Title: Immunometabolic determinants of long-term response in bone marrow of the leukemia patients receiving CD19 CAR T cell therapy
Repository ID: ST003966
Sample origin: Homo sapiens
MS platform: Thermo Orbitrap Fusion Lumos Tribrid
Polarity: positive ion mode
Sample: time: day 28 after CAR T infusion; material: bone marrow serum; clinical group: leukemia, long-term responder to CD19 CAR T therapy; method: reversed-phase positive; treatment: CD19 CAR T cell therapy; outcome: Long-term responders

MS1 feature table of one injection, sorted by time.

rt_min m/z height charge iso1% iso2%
6.92 145.0353 9.5e5 - - -
6.93 635.3848 7.9e5 - - -
6.95 125.9862 1.3e6 - - -
6.96 128.9507 1.2e6 - - -
6.96 123.0804 9.9e5 - - -
6.96 154.9902 8.1e5 - - -
6.96 636.3437 7.2e5 - - -
6.98 666.3907 1.6e6 1 30 -
6.98 139.0754 1.2e6 - - -
6.98 696.4373 2.2e6 1 36 -
6.98 237.1484 1.2e6 1 15 -
6.98 169.9773 1.2e6 - - -
6.98 348.7224 1.1e6 2 29 -
6.99 357.2358 1.7e6 2 35 -
7.02 301.1186 1.7e6 - - -
7.02 319.1290 1.4e6 - - -
7.02 283.1078 7.3e5 - - -
7.04 1325.5267 3.4e6 1 73 29
7.04 682.2414 2.0e6 2 68 -
7.04 379.2490 1.4e6 2 37 -
7.04 689.7240 1.2e6 2 121 -
7.04 674.2554 1.1e6 2 62 -
7.05 386.2750 8.7e5 1 22 -
7.06 793.4082 7.8e5 3 131 -
7.08 126.1364 8.9e5 - - -
7.09 401.2620 8.6e5 - - -
7.10 251.1854 1.0e6 - - -
7.11 1396.5624 5.3e6 1 71 27
7.11 717.7596 4.9e6 2 73 -
7.11 709.7756 4.3e6 2 75 -
7.11 725.2423 3.2e6 2 113 -
7.11 729.7497 1.9e6 2 73 -
7.11 273.1674 1.6e6 1 10 -
7.11 720.7440 1.3e6 2 73 -
7.11 1413.5893 9.5e5 1 71 29
7.11 799.2696 7.3e5 - - -
7.11 178.2861 7.2e5 - - -
7.11 720.7700 7.2e5 2 82 -
7.13 263.2119 1.2e6 - - -
7.13 178.2902 1.1e6 - - -
7.14 430.3012 7.8e5 1 27 -
7.15 301.1185 2.0e6 1 15 -
7.16 319.1290 9.7e5 - - -
7.16 228.2324 9.0e5 - - -
7.17 186.9563 1.8e6 - - -
7.17 218.2116 1.2e6 - - -
7.18 128.9507 1.2e6 - - -
7.18 302.1026 9.8e5 - - -
7.20 705.2434 8.8e5 - - -
7.20 474.3272 7.8e5 1 23 -
7.23 638.7252 2.9e6 2 55 -
7.23 650.7156 1.7e6 2 58 -
7.23 646.2078 1.3e6 2 123 -
7.23 647.7124 1.0e6 2 44 -
7.23 1255.5214 8.9e5 1 54 -
7.23 630.7376 8.3e5 2 80 -
7.23 1260.4756 7.8e5 1 68 -
7.24 386.0618 7.7e5 - - -
7.25 276.0413 9.7e5 - - -
7.26 144.1747 1.1e6 - - -
7.26 234.2067 8.9e5 - - -
7.27 274.1650 1.1e6 - - -
7.30 620.1908 1.5e6 - - -
7.30 705.2434 8.4e5 - - -
7.31 301.1186 1.3e6 - - -
7.32 302.1025 1.3e6 - - -
7.33 650.2290 3.7e6 1 30 -
7.33 597.1814 1.5e6 1 28 -
7.33 615.1916 1.4e6 - - -
7.33 579.1707 1.3e6 - - -
7.33 421.1494 7.8e5 - - -
7.33 655.1844 7.4e5 - - -
7.37 310.2016 2.3e6 - - -
7.37 464.2179 1.1e6 - - -
7.38 200.0376 2.0e6 - - -
7.38 138.0550 9.0e5 - - -
7.39 163.1329 5.2e6 - - -
7.39 185.1150 2.4e6 - - -
7.39 107.0703 7.6e5 - - -
7.44 333.1446 1.1e6 - - -
7.45 177.5397 1.5e6 - - -
7.46 488.3430 9.1e5 - - -
7.47 650.2292 5.4e6 1 31 -
7.47 597.1815 4.0e6 1 31 -
7.47 655.1843 1.3e6 - - -
7.48 177.1275 9.0e5 - - -
7.49 153.0910 7.9e5 - - -
7.51 310.2016 5.0e6 - - -
7.51 615.1918 2.9e6 1 30 -
7.51 532.3691 1.1e6 - - -
7.51 139.9878 9.6e5 - - -
7.52 755.7374 2.5e6 - - -
7.52 805.5600 2.4e6 - - -
7.52 849.8271 2.0e6 2 114 -
7.53 920.0669 5.8e6 - - -
7.53 1105.7591 5.2e6 3 151 -
7.53 947.6505 4.9e6 - - -
7.53 919.4942 4.7e6 - - -
7.53 603.5996 4.6e6 - - -
7.53 715.6094 4.2e6 3 72 -
